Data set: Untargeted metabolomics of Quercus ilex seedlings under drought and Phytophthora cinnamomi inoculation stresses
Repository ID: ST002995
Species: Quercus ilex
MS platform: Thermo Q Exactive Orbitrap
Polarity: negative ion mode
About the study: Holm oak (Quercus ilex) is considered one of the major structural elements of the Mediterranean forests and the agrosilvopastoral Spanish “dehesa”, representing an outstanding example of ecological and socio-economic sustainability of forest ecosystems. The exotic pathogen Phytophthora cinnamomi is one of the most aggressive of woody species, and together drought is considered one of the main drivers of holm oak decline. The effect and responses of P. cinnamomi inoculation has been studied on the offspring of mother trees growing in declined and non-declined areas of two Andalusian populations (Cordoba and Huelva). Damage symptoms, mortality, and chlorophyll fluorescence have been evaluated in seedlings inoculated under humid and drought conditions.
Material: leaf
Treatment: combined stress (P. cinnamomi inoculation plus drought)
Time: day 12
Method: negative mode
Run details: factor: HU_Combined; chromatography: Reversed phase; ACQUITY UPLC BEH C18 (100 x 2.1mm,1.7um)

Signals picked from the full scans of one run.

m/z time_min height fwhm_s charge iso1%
78.9590 12.06 3.3e6 3 - -
446.9057 12.07 5.4e6 149 - -
112.9816 12.10 2.4e6 7 - -
582.8804 12.12 3.2e6 141 - -
112.9818 12.15 2.4e6 8 - -
519.4050 12.16 3.7e6 2 1 37
473.3996 12.16 2.4e6 2 1 31
587.3927 12.16 1.1e6 3 1 35
78.9590 12.18 3.5e6 8 - -
112.9819 12.18 2.0e6 6 - -
112.9815 12.18 2.7e6 10 - -
113.9887 12.19 7.5e6 11 - -
91.0036 12.20 2.8e6 5 - -
112.9822 12.22 2.4e6 3 - -
91.0036 12.24 2.7e6 4 - -
113.9887 12.26 7.7e6 2 - -
113.9887 12.30 7.6e6 3 - -
78.9590 12.30 3.4e6 2 - -
91.0036 12.31 2.5e6 3 - -
112.9817 12.35 2.4e6 4 - -
78.9590 12.35 3.6e6 3 - -
588.8974 12.36 3.8e6 140 - -
101.9337 12.36 2.6e6 10 - -
321.2102 12.41 1.1e6 8 1 22
113.9887 12.42 8.0e6 3 - -
112.9813 12.42 2.5e6 6 - -
113.9887 12.46 7.9e6 3 - -
91.0036 12.47 2.6e6 3 - -
112.9823 12.48 2.2e6 5 - -
113.9887 12.49 8.4e6 3 - -
91.0036 12.50 2.6e6 4 - -
684.8324 12.53 8.1e5 101 - -
78.9590 12.54 3.9e6 9 - -
113.9887 12.57 8.2e6 3 - -
101.9337 12.58 2.5e6 4 - -
112.9888 12.60 2.2e6 48 - -
112.9814 12.60 2.6e6 11 - -
113.9887 12.61 8.6e6 2 - -
91.0036 12.62 2.6e6 3 - -
113.9887 12.64 8.6e6 2 - -
101.9337 12.65 2.4e6 10 - -
91.0036 12.68 2.7e6 3 - -
113.9887 12.68 8.9e6 3 - -
300.9317 12.69 2.7e6 110 - -
390.9011 12.71 5.5e6 112 - -
814.7903 12.71 8.0e5 90 - -
294.9531 12.72 1.9e6 153 - -
526.8759 12.73 2.5e6 108 - -
442.8726 12.74 1.2e6 61 - -
588.8473 12.74 1.2e6 96 - -
322.9136 12.75 8.8e6 110 - -
458.8887 12.75 3.8e6 107 - -
532.8416 12.75 9.8e5 60 - -
78.9590 12.76 4.3e6 17 - -
112.9812 12.76 2.8e6 3 - -
594.8641 12.76 1.2e6 105 - -
181.9764 12.76 9.8e5 153 - -
91.0036 12.76 2.5e6 4 - -
159.9792 12.79 1.3e6 76 - -
746.8029 12.79 9.8e5 86 - -
226.9659 12.79 4.1e6 109 - -
616.8449 12.79 1.1e6 99 - -
113.9887 12.80 8.9e6 3 - -
112.9822 12.80 2.5e6 3 - -
144.9991 12.80 8.7e5 71 - -
112.9815 12.81 2.8e6 12 - -
91.0036 12.82 2.6e6 10 - -
678.8150 12.84 1.0e6 90 - -
232.9443 12.85 8.7e6 119 - -
112.9822 12.86 3.2e6 3 - -
352.9030 12.87 1.6e6 66 - -
113.9887 12.87 8.9e6 3 - -
186.9387 12.87 9.4e5 87 - -
464.8540 12.88 9.3e5 75 - -
600.8294 12.88 7.9e5 68 - -
610.8271 12.88 9.4e5 74 - -
374.8849 12.89 1.6e6 66 - -
306.8977 12.89 9.7e5 63 - -
527.4464 12.93 3.0e6 3 1 39
112.9896 12.93 2.7e6 116 - -
113.9887 12.94 8.7e6 1 - -
284.9158 12.96 2.5e6 74 - -
78.9590 12.97 4.6e6 10 - -
526.8246 12.98 9.0e5 44 - -
204.0301 12.98 1.3e6 161 - -
452.8717 13.00 2.9e6 87 - -
458.8372 13.00 8.7e5 51 - -
520.8588 13.02 2.0e6 98 - -
130.9440 13.03 8.3e6 3 - -
644.8506 13.03 1.1e6 12 1 15
582.8300 13.04 8.8e5 9 - -
192.9286 13.04 9.0e5 134 - -
316.8966 13.05 5.1e6 54 1 5
384.8841 13.05 4.1e6 84 - -
160.9765 13.05 3.3e6 109 - -
362.9021 13.05 9.9e5 20 - -
390.8499 13.05 1.1e6 17 - -
110.9757 13.06 7.7e6 49 - -
508.8757 13.06 2.4e6 9 1 11
576.8634 13.06 1.8e6 10 1 12
514.8418 13.06 1.3e6 11 - -
260.9160 13.07 1.1e6 90 - -
175.9593 13.07 1.6e6 18 - -
446.8547 13.07 1.6e6 11 - -
378.8670 13.07 1.5e6 13 - -
146.9974 13.07 7.7e5 15 - -
440.8887 13.08 3.0e6 10 - -
130.9440 13.08 7.8e6 2 - -
372.9011 13.08 3.0e6 10 - -
248.9093 13.09 6.5e6 17 - -
294.9146 13.09 2.8e6 17 - -
402.8846 13.09 2.0e6 14 - -
132.8678 13.09 1.2e6 12 - -
178.9489 13.09 1.1e6 16 - -
304.9138 13.09 4.4e6 13 1 6
404.8825 13.10 1.0e6 9 1 22
394.8912 13.10 7.9e5 13 - -
334.8974 13.10 1.5e6 10 - -
130.9441 13.11 7.7e6 4 - -
310.8798 13.12 1.5e6 12 - -
396.8669 13.12 8.6e5 55 - -
406.8805 13.12 7.9e5 9 - -
266.9100 13.13 1.7e6 11 - -
202.9183 13.13 1.3e6 10 - -
328.8803 13.13 1.3e6 11 - -
188.8938 13.13 1.2e6 8 - -
368.8678 13.13 1.1e6 16 - -
144.9039 13.13 8.8e5 9 - -
173.9260 13.14 1.0e6 11 - -
179.0141 13.14 9.6e5 8 - -
78.9590 13.15 5.9e6 9 - -
340.8633 13.15 9.1e5 10 - -
192.9933 13.15 7.3e6 7 1 4
206.9726 13.15 4.4e6 6 - -
200.9195 13.15 1.9e6 10 1 17
268.9070 13.15 1.0e6 10 - -
154.9327 13.16 2.5e6 11 - -
527.4465 13.16 1.5e6 3 1 36
136.8720 13.16 1.3e6 10 - -
190.8908 13.16 9.8e5 8 - -
180.8620 13.16 9.7e5 10 - -
146.9008 13.16 8.3e5 8 - -
129.9757 13.16 1.3e6 71 - -
134.8751 13.16 1.1e6 10 - -
78.9590 13.17 6.8e6 1 - -
198.9226 13.17 3.2e6 11 1 6
190.9284 13.17 1.3e6 11 - -
178.8649 13.17 7.5e5 11 - -
156.9296 13.17 1.4e6 11 1 20
264.9342 13.18 1.2e6 13 - -
110.9428 13.19 1.1e6 10 - -
272.8760 13.19 9.9e5 9 - -
300.8808 13.19 1.3e6 14 - -
115.9962 13.19 8.4e5 4 - -
204.8884 13.20 1.8e6 9 - -
266.9187 13.20 1.0e6 4 - -
302.8652 13.20 8.7e5 5 - -
250.8939 13.20 1.2e6 8 - -
240.9430 13.20 1.2e6 13 - -
130.9440 13.21 8.9e6 5 - -
78.9590 13.21 8.6e6 3 - -
325.1840 13.21 5.2e6 5 1 20
278.8987 13.21 3.2e6 7 - -
311.1684 13.21 1.7e6 4 1 22
346.8860 13.21 1.4e6 13 - -
206.8853 13.21 1.2e6 8 - -
208.8841 13.21 7.7e5 8 - -
166.9936 13.22 4.3e6 8 - -
208.9168 13.22 2.9e6 14 - -
154.9736 13.22 2.7e6 8 - -
297.1527 13.22 1.2e6 4 1 21
260.8880 13.22 1.0e6 5 - -
180.9219 13.22 1.0e6 13 - -
318.8815 13.22 8.2e5 9 - -
398.8567 13.22 8.1e5 6 - -
197.9631 13.22 8.3e6 6 1 3
248.0798 13.22 5.1e6 3 2 36
115.9961 13.23 1.0e6 2 - -
112.4162 13.23 1.4e6 4 - -
112.9792 13.24 4.0e6 7 - -
246.8522 13.24 3.6e6 2 - -
250.8472 13.24 2.1e6 2 - -
146.9659 13.24 1.9e6 6 - -
213.9106 13.24 9.3e5 3 - -
194.8595 13.24 8.3e5 5 - -
324.8682 13.24 8.0e5 2 - -
112.9931 13.24 4.0e6 4 - -
248.8492 13.24 3.9e6 2 - -
112.9766 13.24 1.9e6 4 - -
191.9461 13.24 1.4e6 5 - -
396.9552 13.24 1.4e6 2 - -
309.9010 13.24 9.8e5 2 - -
252.8449 13.24 9.7e5 3 - -
136.8914 13.25 8.5e6 3 - -
174.8287 13.25 7.0e6 2 - -
164.9270 13.25 4.5e6 5 - -
135.8945 13.25 3.0e6 3 - -
176.8261 13.25 2.5e6 2 - -
112.9957 13.25 1.7e6 3 - -
216.8986 13.25 1.4e6 4 - -
